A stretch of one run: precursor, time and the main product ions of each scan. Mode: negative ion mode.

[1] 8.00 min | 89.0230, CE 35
89.0231 / 100
87.0075 / 2
72.9920 / 1
71.0126 / 3
67.0850 / 1

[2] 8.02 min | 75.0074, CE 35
59.9660 / 100

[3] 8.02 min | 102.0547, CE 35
102.0548 / 100
81.8717 / 5
73.0282 / 65
61.9871 / 33
55.9184 / 5

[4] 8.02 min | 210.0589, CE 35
210.0589 / 100
183.0671 / 4
170.0121 / 6
156.0556 / 2
156.0115 / 67
141.0005 / 75
132.0116 / 2
127.8962 / 2
124.9902 / 32
92.0493 / 9
79.9560 / 2
64.9690 / 13
63.9612 / 13
61.9871 / 7

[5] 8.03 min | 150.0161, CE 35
150.0163 / 100
123.0552 / 6
123.0185 / 5
110.0474 / 5
109.0394 / 26
108.0555 / 27
106.0395 / 3
105.9194 / 4
105.0448 / 4
91.0288 / 17
82.0285 / 7
81.0446 / 13
77.9032 / 3
75.9932 / 6
67.0289 / 27
65.0132 / 8
56.0445 / 3

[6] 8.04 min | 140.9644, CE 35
140.9645 / 2
96.9589 / 4
74.9925 / 100
63.9613 / 7

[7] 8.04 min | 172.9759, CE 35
172.9759 / 29
155.9459 / 2
154.9463 / 100
146.0717 / 2
146.0349 / 2
132.9832 / 28
132.0555 / 7
119.0239 / 2
94.9794 / 2
91.0288 / 3
90.9700 / 11
83.0488 / 3
81.0446 / 2
74.9925 / 14
65.0132 / 2

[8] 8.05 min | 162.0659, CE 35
162.0660 / 5
153.0540 / 2
140.9769 / 5
135.0552 / 4
122.9662 / 8
121.0507 / 8
121.0390 / 2
120.0556 / 6
119.0351 / 10
80.9155 / 7
65.0131 / 3
63.9770 / 2
61.9871 / 100
56.9945 / 23

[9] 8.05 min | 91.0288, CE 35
91.0289 / 100
75.9609 / 7
74.9895 / 33
65.0133 / 3
64.0181 / 4
59.9661 / 4
59.0126 / 3
50.0024 / 26

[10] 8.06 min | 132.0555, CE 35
132.0556 / 93
127.0191 / 5
105.0446 / 33
93.0000 / 10
91.0289 / 100
81.0445 / 16
77.0131 / 6
75.9444 / 5
67.0289 / 62
65.0132 / 13
64.0180 / 7

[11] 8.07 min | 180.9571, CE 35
180.9570 / 3
168.9479 / 3
158.9751 / 19
140.9645 / 45
80.9155 / 9
74.9925 / 100
61.9870 / 3

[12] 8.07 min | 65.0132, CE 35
65.0133 / 100
62.9629 / 2
50.9980 / 1

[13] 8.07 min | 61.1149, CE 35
60.9919 / 100

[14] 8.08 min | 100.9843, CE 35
83.8892 / 15
74.9925 / 100
61.9874 / 14
60.9918 / 46
58.0286 / 47
56.9945 / 46

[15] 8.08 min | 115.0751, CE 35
115.0752 / 100
108.1463 / 7
97.0280 / 8
84.9713 / 6
74.9926 / 26
73.0394 / 11
71.0490 / 16
71.0126 / 12
68.0833 / 5
58.9906 / 5
54.9326 / 5

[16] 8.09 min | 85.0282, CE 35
85.0282 / 100
79.2450 / 14
79.1607 / 10
73.6124 / 9
72.5021 / 12
72.3489 / 9
69.5180 / 11
68.9550 / 26

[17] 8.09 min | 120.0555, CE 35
120.0555 / 100
79.0291 / 4
76.9374 / 2
74.0829 / 2
63.9624 / 2
63.8855 / 2
61.9871 / 21

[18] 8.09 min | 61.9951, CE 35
61.9951 / 18
61.9871 / 100

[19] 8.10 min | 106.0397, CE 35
106.0398 / 100
103.9189 / 1
79.0288 / 1
65.0133 / 15
64.0180 / 10
59.9953 / 8

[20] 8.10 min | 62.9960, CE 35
62.9961 / 100

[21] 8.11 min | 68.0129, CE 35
68.0129 / 100
65.9973 / 3
60.6677 / 1
55.1823 / 1
52.7757 / 1
50.0024 / 32

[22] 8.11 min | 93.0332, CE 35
93.0333 / 100
74.9895 / 2
73.0102 / 3
65.9972 / 2
65.0384 / 2
65.0133 / 2

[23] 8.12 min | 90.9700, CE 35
90.9701 / 100
75.9609 / 2
74.9895 / 17
69.9730 / 1
64.0181 / 4
59.9723 / 1
59.9661 / 2
59.0126 / 2
50.0024 / 11

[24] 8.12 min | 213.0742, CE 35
213.0779 / 100
157.0153 / 2
156.0114 / 2
149.1154 / 12
148.1121 / 2
147.0998 / 8
146.0965 / 1
142.0041 / 5
141.0005 / 4
137.0462 / 1
136.0428 / 3
93.0527 / 3
92.0493 / 3
66.9648 / 1
65.9684 / 1
64.9690 / 20
63.9612 / 10

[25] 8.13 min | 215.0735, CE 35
215.0736 / 100
192.9513 / 1
188.9536 / 1
174.9404 / 2
171.1022 / 1
171.0192 / 1
159.0108 / 2
158.0074 / 1
153.1272 / 1
149.1154 / 13
148.9608 / 8
147.0999 / 8
144.0079 / 5
143.9999 / 4
142.9964 / 3
139.0421 / 2
138.0385 / 2
132.9831 / 2
114.9350 / 1
94.0366 / 1
93.9759 / 1
93.0527 / 3
92.0495 / 2
74.9926 / 1
66.9648 / 22
65.9570 / 11
64.9691 / 1
61.9872 / 1

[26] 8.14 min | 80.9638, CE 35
80.9639 / 100
70.0933 / 1
65.0133 / 20
64.0181 / 5
58.9498 / 1

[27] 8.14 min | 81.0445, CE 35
81.0445 / 100
79.0378 / 1
69.9381 / 1
67.0743 / 1
65.0133 / 20
64.0180 / 5

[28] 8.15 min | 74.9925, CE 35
74.9926 / 100
59.9660 / 1

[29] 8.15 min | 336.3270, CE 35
336.3271 / 100
299.2060 / 5
297.2541 / 5
274.8798 / 5
271.7709 / 5
219.0920 / 5
188.0663 / 5
166.0542 / 5
127.1190 / 5
127.0655 / 5
124.9903 / 12
110.8689 / 5
95.8687 / 5
85.8855 / 4
75.9826 / 7
61.9871 / 6
58.0286 / 7
55.9092 / 4

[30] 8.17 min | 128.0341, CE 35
128.0341 / 100
99.1356 / 1
84.0441 / 1
82.0285 / 2
77.0820 / 1
53.0354 / 1

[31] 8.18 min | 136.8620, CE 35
136.8618 / 100
124.9451 / 2
93.0333 / 7
80.9639 / 2
65.9972 / 3

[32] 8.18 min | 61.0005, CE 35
60.9918 / 100

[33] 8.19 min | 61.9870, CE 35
61.9951 / 18
61.9871 / 100

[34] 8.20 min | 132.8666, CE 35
132.8667 / 100
106.0398 / 2
93.0000 / 8
92.0321 / 1
91.0288 / 2
87.0438 / 1
82.0398 / 1
74.9925 / 3
74.9895 / 2
65.0133 / 3
63.9622 / 1
63.9600 / 1
63.9411 / 1

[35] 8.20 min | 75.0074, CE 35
59.9660 / 100

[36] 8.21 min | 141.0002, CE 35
141.0004 / 6
75.9933 / 3
74.9925 / 100
63.9612 / 6

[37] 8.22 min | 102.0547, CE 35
102.0548 / 100
82.9520 / 4
75.9934 / 5
73.0283 / 68
68.1012 / 5
61.9871 / 25

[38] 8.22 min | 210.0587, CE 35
210.0588 / 100
183.0671 / 3
170.0189 / 2
170.0120 / 7
156.0558 / 2
156.0115 / 61
146.0967 / 2
141.0005 / 68
124.9902 / 13
92.0493 / 7
91.0414 / 2
68.0494 / 2
64.9690 / 15
63.9613 / 15
61.9871 / 5

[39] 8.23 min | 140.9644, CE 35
74.9925 / 100
63.9611 / 5

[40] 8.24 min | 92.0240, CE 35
92.0241 / 62
75.9889 / 7
74.9895 / 6
65.0133 / 100
56.9208 / 3
51.0058 / 5
50.0023 / 8

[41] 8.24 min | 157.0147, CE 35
157.0151 / 100
133.9840 / 4
130.0399 / 17
115.0290 / 4
93.0526 / 58
92.0493 / 15
91.0289 / 2
90.9701 / 98
79.9798 / 6
78.9720 / 6
74.9925 / 28
65.0132 / 4

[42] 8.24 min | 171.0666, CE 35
171.0667 / 100
144.0557 / 29
130.0400 / 15
129.0445 / 5
127.1121 / 5
127.0754 / 20
126.9944 / 6
113.1126 / 6
105.0446 / 22
97.9349 / 5
96.9589 / 93
89.0132 / 20
81.0447 / 8
65.0132 / 42

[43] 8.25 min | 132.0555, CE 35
132.0556 / 100
127.0435 / 5
105.0446 / 38
93.0000 / 6
91.0289 / 99
85.8744 / 5
81.0444 / 24
79.9375 / 4
77.0133 / 7
74.9926 / 4
73.0989 / 6
67.0289 / 82
65.0133 / 16
64.0181 / 7
50.0025 / 4

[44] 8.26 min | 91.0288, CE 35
91.0289 / 100
75.9609 / 4
74.9895 / 19
65.0132 / 2
64.0180 / 5
61.0938 / 1
59.9661 / 4
59.0126 / 2
50.0024 / 26

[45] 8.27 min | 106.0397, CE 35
106.0398 / 100
79.9328 / 1
73.0953 / 2
73.0550 / 2
72.9136 / 1
70.0524 / 1
65.0133 / 15
64.0180 / 9
61.9421 / 1
59.9953 / 5

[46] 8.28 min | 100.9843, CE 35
75.8988 / 9
74.9926 / 100
63.9266 / 12
60.9919 / 29
58.0286 / 29
56.9946 / 57

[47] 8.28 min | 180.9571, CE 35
180.9570 / 3
158.9753 / 16
140.9645 / 47
80.9156 / 6
74.9926 / 100

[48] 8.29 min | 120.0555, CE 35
120.0555 / 100
117.1077 / 2
103.9190 / 4
101.0582 / 2
94.9918 / 2
80.0394 / 2
79.0290 / 3
65.0132 / 3
64.0051 / 2
63.9585 / 2
61.9871 / 19

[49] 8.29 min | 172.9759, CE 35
172.9760 / 41
154.9464 / 100
146.0349 / 2
133.9839 / 2
132.9832 / 42
132.0556 / 4
94.9792 / 3
91.0288 / 3
90.9701 / 15
76.9686 / 2
74.9925 / 23

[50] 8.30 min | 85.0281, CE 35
85.0283 / 100
68.9550 / 24

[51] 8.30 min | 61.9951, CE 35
61.9951 / 17
61.9871 / 100

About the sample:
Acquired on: Q Exactive
Method: HILIC negative mode DDA
Dose: 90 nM
Setting: Puget Sound seawater, 8 m depth, summer
Latitude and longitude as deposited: 48.15 N, 123.01 W
Material: marine particulate matter on filter
Treatment: 13C7,15N-labelled homarine
Time: 6 hours
Study: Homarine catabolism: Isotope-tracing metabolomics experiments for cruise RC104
